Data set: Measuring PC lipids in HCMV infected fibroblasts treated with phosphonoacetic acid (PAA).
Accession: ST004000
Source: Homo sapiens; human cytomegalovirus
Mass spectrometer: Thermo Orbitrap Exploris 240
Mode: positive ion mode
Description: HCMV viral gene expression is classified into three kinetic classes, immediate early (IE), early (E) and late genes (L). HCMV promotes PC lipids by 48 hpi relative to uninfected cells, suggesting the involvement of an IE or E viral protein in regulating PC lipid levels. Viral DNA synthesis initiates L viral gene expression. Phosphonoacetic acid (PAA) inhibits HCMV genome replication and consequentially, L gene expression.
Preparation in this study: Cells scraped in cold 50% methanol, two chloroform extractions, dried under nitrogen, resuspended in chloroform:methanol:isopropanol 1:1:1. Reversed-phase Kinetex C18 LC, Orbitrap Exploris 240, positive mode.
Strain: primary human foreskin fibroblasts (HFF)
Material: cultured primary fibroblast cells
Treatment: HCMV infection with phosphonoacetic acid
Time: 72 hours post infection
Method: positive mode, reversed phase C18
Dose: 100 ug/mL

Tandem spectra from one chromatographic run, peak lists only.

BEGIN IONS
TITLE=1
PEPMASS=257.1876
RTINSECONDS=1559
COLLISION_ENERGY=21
52.9794 10
58.0171 9
63.0100 10
257.1876 100
END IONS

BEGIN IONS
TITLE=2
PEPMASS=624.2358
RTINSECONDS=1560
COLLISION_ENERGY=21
144.9598 35
174.1551 35
221.0846 64
239.0944 51
295.1028 49
417.7670 43
494.7252 30
525.2336 31
624.2347 100
END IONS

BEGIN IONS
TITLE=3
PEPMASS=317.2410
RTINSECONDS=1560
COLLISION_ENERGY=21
53.7732 27
69.2044 29
70.1916 24
72.5436 30
74.1949 24
93.5111 26
102.1278 100
104.2166 23
176.3586 26
245.9877 24
END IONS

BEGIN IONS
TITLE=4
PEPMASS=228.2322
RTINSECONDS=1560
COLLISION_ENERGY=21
69.9375 6
110.0882 6
158.0462 5
185.9335 6
218.9131 5
228.2321 100
END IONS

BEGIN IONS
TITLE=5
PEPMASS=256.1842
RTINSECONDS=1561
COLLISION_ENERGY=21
67.9509 2
194.0091 8
202.0657 3
256.1842 100
END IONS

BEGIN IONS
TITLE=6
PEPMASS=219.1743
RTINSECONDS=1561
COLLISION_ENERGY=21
68.9954 6
112.8389 5
203.0857 26
219.1742 100
END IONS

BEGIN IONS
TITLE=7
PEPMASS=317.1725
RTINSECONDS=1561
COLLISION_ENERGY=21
56.8903 17
72.9063 17
77.0028 20
102.1278 77
164.1013 16
203.0858 100
217.0236 19
244.9650 16
269.1125 18
317.1725 40
END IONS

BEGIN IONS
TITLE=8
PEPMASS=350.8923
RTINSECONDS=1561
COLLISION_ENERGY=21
260.1916 80
280.8879 89
342.9067 82
350.8923 100
END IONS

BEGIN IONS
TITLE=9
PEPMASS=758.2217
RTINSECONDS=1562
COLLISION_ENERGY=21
122.8656 2
149.0450 3
167.0553 5
221.0846 5
225.0428 5
239.0953 8
281.0506 14
299.0615 33
303.1567 2
341.0175 7
355.0695 14
356.2757 2
359.0288 17
415.0360 12
429.0881 15
503.1052 7
669.7232 3
758.2216 100
END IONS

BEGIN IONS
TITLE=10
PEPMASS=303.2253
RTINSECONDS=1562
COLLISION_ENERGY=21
95.9625 38
102.1277 100
181.8113 37
235.9696 39
286.3290 40
END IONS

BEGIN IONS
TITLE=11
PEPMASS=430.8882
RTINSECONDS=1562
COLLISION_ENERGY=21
55.9020 53
63.0779 52
75.9354 48
98.9843 90
158.9641 100
178.2288 61
208.8842 54
280.2968 61
319.0824 51
338.3588 62
END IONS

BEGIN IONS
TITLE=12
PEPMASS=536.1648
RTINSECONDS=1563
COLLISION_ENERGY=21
57.9686 52
59.9081 55
67.9017 50
103.1130 61
105.0582 62
110.9156 51
281.0515 81
299.0632 76
354.7451 58
536.1644 100
END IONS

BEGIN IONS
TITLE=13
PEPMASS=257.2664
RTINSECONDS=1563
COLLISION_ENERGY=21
63.9232 6
128.0455 6
164.0331 7
257.2667 100
END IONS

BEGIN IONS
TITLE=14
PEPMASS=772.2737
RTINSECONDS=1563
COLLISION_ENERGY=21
165.1990 46
189.9565 49
299.8797 55
339.3624 51
358.1821 55
369.1194 60
746.1613 53
755.3682 47
772.2727 100
END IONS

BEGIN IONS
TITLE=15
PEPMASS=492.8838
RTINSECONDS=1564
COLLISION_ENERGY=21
101.9356 15
102.1277 100
158.9643 50
203.0857 98
220.9352 19
252.1492 20
321.3229 17
356.1565 17
492.8844 37
END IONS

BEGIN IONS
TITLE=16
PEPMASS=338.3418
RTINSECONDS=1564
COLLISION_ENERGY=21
78.3495 15
106.7678 18
109.6577 15
203.0850 99
250.1918 16
338.3409 100
END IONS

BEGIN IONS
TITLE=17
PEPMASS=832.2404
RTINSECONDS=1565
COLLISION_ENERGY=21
149.0451 6
221.0840 13
239.0957 9
281.0521 8
299.0618 19
341.0193 7
355.0698 62
359.0305 9
367.0322 6
400.4457 6
832.2401 100
END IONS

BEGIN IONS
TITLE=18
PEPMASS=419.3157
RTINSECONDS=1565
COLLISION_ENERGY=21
236.0411 97
263.1538 89
350.8918 100
412.2628 89
END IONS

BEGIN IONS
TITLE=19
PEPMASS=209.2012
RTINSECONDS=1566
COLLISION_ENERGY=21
71.9575 2
84.9952 2
92.0285 2
137.1187 2
169.8945 2
203.0856 10
209.2013 100
END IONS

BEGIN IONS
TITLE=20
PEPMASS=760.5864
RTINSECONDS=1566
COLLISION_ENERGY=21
111.9478 25
149.0446 35
184.0733 49
221.0847 30
239.0946 29
281.0508 55
299.0617 94
300.0630 36
301.0583 40
355.0708 36
359.0288 43
361.0243 37
415.0376 29
416.0356 23
417.0341 41
431.0860 29
505.1051 56
760.5853 100
END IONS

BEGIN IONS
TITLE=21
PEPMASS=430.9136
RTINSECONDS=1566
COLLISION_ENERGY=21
90.9325 14
121.8344 14
123.1106 13
144.0743 15
158.9642 30
203.0852 100
208.9532 16
213.0819 14
219.8843 14
311.1666 14
341.3135 14
END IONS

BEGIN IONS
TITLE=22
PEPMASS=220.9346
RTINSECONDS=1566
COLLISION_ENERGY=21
54.0144 23
90.9765 100
111.0990 18
220.9353 32
END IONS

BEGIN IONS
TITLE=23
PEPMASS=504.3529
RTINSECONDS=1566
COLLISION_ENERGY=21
105.1252 85
178.9427 100
310.9174 84
360.8673 92
445.9235 97
465.9935 100
END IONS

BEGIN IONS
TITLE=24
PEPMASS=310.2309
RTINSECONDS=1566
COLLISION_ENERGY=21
51.0344 17
78.0284 20
88.0455 22
101.8812 16
109.1346 19
122.8758 17
125.1074 25
131.1589 19
183.8671 18
207.1854 64
310.2309 100
END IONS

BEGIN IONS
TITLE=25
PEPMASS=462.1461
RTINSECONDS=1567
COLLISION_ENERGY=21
57.9000 96
276.0085 94
310.0443 100
403.4602 85
END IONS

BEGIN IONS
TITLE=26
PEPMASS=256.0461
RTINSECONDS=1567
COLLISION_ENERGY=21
52.0049 8
91.9022 8
119.9024 9
194.0093 63
201.8066 7
202.0655 11
203.0854 39
256.0458 100
END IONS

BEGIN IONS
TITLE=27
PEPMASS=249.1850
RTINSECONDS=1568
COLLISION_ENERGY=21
57.9547 18
65.9640 13
71.9418 17
158.1249 15
176.9693 15
202.0781 100
203.0848 14
249.1841 73
END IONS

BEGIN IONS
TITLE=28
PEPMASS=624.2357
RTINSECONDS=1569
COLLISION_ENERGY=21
104.1063 12
202.0775 100
221.0849 16
228.9200 13
239.0954 21
295.1027 22
529.5382 16
624.2385 37
END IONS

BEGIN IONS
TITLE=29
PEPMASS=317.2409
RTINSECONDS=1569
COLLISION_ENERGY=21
102.1278 100
108.0055 25
165.0240 27
190.7892 28
END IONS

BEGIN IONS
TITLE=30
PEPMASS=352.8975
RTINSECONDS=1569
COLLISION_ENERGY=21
80.9271 18
202.0777 100
203.0847 18
347.8375 15
END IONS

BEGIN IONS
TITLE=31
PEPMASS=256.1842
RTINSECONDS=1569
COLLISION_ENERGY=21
56.9252 2
176.0326 2
194.0097 14
202.0776 9
256.1841 100
END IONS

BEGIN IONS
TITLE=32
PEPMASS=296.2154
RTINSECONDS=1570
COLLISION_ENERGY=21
90.9767 8
101.0021 7
125.1073 25
197.1466 7
202.0779 30
203.0842 7
207.1855 46
296.2154 100
END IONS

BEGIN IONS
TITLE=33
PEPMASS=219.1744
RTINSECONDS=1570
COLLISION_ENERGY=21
48.9801 5
94.8667 6
149.9075 6
177.0915 6
202.0773 25
215.0823 7
219.1744 100
END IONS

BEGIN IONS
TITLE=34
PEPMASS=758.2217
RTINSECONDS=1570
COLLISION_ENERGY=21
149.0449 7
151.8538 3
167.0553 5
221.0848 6
225.0421 5
239.0948 8
281.0512 12
299.0616 32
328.0069 3
341.0186 5
355.0695 13
359.0282 21
415.0356 15
429.0887 16
472.9384 3
503.1063 9
692.2131 3
758.2216 100
END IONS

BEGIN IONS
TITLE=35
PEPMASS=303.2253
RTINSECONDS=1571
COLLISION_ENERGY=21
60.9798 48
65.9378 47
101.0038 45
102.1278 100
138.9993 52
153.8485 48
194.8210 46
266.8339 53
288.7535 44
END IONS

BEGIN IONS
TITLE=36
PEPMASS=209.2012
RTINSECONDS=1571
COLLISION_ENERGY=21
58.9070 20
88.8768 18
166.9032 16
203.0850 100
END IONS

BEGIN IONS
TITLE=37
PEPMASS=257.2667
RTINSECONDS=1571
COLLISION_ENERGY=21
59.0818 5
108.1256 5
109.1089 6
109.1309 5
195.0134 8
203.0854 27
257.2669 100
END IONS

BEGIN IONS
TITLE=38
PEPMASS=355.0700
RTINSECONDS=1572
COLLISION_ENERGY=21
53.0376 11
56.9780 9
83.9391 9
116.0168 9
117.8823 9
119.9385 10
157.0110 9
198.8987 9
203.0852 57
229.1740 10
269.0484 9
285.0091 21
303.2147 9
355.0703 100
END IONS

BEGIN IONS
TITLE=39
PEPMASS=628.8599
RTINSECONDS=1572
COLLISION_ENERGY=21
133.8305 44
148.0229 52
158.9638 100
239.2811 43
510.6038 49
565.1953 45
END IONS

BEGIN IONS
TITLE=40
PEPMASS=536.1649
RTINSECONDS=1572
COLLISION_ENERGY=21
203.0850 100
257.1157 20
257.7474 17
281.0496 21
299.0617 30
415.0342 20
503.1103 29
523.3153 17
536.1641 49
END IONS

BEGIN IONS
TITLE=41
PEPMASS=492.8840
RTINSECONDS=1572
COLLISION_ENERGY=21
69.9156 22
102.1275 100
109.0789 22
112.9128 20
149.1337 22
156.1352 19
158.9640 95
433.9066 22
492.8848 35
END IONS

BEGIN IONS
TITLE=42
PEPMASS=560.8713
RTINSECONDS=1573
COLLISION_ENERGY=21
95.0847 65
104.0027 68
158.9643 100
194.1798 68
END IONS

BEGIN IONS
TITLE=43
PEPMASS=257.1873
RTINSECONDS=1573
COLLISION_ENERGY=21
65.9062 12
123.9064 10
138.1431 12
240.1884 11
257.1876 100
END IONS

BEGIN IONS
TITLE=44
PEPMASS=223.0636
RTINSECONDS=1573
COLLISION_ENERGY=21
170.1379 15
203.0853 100
223.0637 93
END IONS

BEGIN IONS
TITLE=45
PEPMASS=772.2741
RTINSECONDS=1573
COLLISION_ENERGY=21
111.1270 100
203.8509 97
215.8003 90
221.0838 95
241.2958 99
293.9624 85
371.4004 90
END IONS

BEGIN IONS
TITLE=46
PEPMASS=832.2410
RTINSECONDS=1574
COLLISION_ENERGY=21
149.0449 9
197.9501 5
203.0850 31
221.0844 11
239.0941 6
281.0518 9
287.9848 6
289.7153 5
299.0620 16
335.8755 5
355.0698 53
359.0284 8
426.8597 6
481.8442 6
710.7097 5
832.2400 100
END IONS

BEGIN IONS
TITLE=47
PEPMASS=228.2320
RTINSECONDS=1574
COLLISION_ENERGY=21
51.4803 6
55.4182 6
60.3465 6
73.6228 6
80.1668 6
100.3137 6
133.7396 6
134.3834 5
228.2324 100
END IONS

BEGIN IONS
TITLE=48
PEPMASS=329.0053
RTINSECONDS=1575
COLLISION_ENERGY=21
93.9139 15
184.0064 17
203.0854 100
260.1534 17
END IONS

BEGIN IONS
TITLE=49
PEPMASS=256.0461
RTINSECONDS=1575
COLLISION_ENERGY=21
78.0304 6
194.0091 62
203.0852 41
219.1681 7
245.1595 7
256.0460 100
END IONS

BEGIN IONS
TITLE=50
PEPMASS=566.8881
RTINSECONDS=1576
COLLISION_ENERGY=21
71.3917 80
92.5675 84
103.1033 77
171.6573 94
217.3521 100
237.1124 83
418.3144 90
END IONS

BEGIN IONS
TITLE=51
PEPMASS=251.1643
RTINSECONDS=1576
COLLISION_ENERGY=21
79.9796 14
98.9840 21
114.8416 15
161.8173 16
168.9176 15
223.0751 26
251.1643 100
END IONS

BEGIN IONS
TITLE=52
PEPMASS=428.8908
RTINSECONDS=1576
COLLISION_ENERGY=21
61.0143 31
210.7738 36
301.8235 37
359.0284 100
364.8758 43
379.0297 43
END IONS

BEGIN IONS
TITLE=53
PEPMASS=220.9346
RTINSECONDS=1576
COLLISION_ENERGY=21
90.9768 32
97.9489 12
161.0961 16
202.8884 13
203.0852 100
203.1430 19
END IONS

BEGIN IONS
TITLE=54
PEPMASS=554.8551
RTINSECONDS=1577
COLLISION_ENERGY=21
102.0459 13
115.8404 14
128.8417 14
180.1012 13
203.0854 100
249.9844 13
268.9034 13
279.9443 15
530.6082 13
END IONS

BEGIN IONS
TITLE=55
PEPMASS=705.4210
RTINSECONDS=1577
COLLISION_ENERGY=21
157.9449 15
163.1702 17
171.9537 16
203.0850 100
227.8344 17
266.9444 17
287.2448 17
314.8076 17
407.2319 18
483.3195 16
END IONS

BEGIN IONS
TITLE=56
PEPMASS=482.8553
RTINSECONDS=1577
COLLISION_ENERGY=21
59.5677 84
67.3872 100
80.9476 88
88.8825 92
106.4813 96
121.1936 86
147.5749 87
148.2348 86
154.6545 83
280.6321 99
END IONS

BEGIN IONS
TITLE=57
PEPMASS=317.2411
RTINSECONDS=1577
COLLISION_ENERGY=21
62.0272 23
102.1276 100
104.9772 20
299.1624 23
END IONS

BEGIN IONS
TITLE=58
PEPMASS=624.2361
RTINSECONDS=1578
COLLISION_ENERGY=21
132.0619 27
160.1971 24
193.2100 24
221.0846 35
239.0960 31
295.1025 35
324.6667 31
397.9290 27
624.2359 100
END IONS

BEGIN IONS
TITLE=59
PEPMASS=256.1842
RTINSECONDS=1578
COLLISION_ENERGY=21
52.0140 1
56.0824 1
64.0235 1
66.9367 1
125.1075 1
157.0795 1
194.0093 9
203.0851 5
256.1843 100
END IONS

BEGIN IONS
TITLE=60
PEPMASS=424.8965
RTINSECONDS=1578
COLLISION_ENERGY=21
51.8997 19
90.9767 20
114.1387 17
121.0390 17
158.9644 60
203.0852 100
253.2512 17
288.9232 24
356.8867 18
424.8966 37
END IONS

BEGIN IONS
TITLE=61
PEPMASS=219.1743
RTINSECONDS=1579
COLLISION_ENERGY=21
53.9401 4
175.7993 4
203.0851 26
219.1743 100
END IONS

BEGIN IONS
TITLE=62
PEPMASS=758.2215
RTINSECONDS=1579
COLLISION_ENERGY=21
112.1162 3
149.0449 10
167.0556 3
184.0731 4
203.0857 16
221.0851 6
225.0428 5
239.0954 4
281.0509 11
299.0618 31
341.0181 7
344.9762 4
355.0703 12
359.0284 14
415.0358 12
429.0885 11
503.1078 13
758.2212 100
END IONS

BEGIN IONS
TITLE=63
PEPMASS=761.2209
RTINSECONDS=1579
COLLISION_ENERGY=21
180.9941 9
184.0733 58
201.0565 8
439.7735 8
480.3977 9
512.3751 9
746.4351 8
761.2211 100
END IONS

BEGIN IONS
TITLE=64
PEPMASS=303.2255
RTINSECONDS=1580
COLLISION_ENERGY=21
102.1278 74
173.9251 20
203.0857 100
209.9339 19
237.1340 19
END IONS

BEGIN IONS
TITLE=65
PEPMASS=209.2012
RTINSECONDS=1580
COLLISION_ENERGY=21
73.0412 1
91.9080 1
92.9432 1
96.0258 1
104.9513 1
189.7834 1
209.2012 100
END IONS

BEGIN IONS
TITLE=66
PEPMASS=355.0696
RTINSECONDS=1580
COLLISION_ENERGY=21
73.0465 9
76.9407 12
85.0357 9
115.0355 9
141.0231 9
156.0062 10
258.8389 11
324.1514 9
355.0694 100
END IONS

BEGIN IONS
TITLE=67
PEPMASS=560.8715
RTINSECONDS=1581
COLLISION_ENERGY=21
63.0235 32
64.9775 36
75.0687 41
134.0181 34
158.9642 100
309.2061 38
491.7317 41
560.8700 41
END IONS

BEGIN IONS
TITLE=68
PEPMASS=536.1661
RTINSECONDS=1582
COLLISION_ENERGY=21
92.0922 15
92.8746 13
118.0628 13
163.0880 14
200.1058 16
202.0780 100
203.0853 21
221.2439 13
281.0493 23
299.0623 22
409.7703 13
536.1649 26
END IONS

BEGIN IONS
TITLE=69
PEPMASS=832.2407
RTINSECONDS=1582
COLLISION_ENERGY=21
149.0450 6
202.0778 25
221.0845 5
239.0952 6
281.0508 9
289.9174 4
296.6819 5
299.0614 12
355.0695 51
359.0285 5
415.0363 6
429.0878 9
501.5319 4
574.1490 4
832.2402 100
END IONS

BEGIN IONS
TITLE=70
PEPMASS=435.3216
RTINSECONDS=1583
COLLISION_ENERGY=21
67.0125 16
72.9384 16
98.9844 16
113.1459 14
149.9449 17
189.9498 15
202.0773 100
248.2390 17
267.0650 15
277.2596 17
306.7174 16
END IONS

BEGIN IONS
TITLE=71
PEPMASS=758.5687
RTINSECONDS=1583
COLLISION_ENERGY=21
149.0448 22
167.0556 12
184.0731 17
221.0846 31
225.0430 23
239.0948 13
281.0508 48
299.0616 100
300.0622 10
341.0175 23
355.0695 39
359.0293 41
415.0368 47
429.0872 31
430.0881 9
503.1068 36
504.1073 13
758.5656 11
END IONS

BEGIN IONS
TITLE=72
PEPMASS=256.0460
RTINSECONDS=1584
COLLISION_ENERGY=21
88.0758 6
174.1056 5
194.0093 61
256.0460 100
END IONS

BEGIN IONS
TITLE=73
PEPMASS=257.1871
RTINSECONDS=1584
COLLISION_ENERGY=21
73.0935 4
87.9081 4
112.8660 4
145.8797 3
195.0136 4
240.7821 4
257.1878 100
END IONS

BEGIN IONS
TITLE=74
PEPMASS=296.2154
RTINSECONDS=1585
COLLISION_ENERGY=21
63.0672 50
125.1073 73
128.1702 40
130.0115 43
166.9843 51
207.1860 57
208.1892 100
END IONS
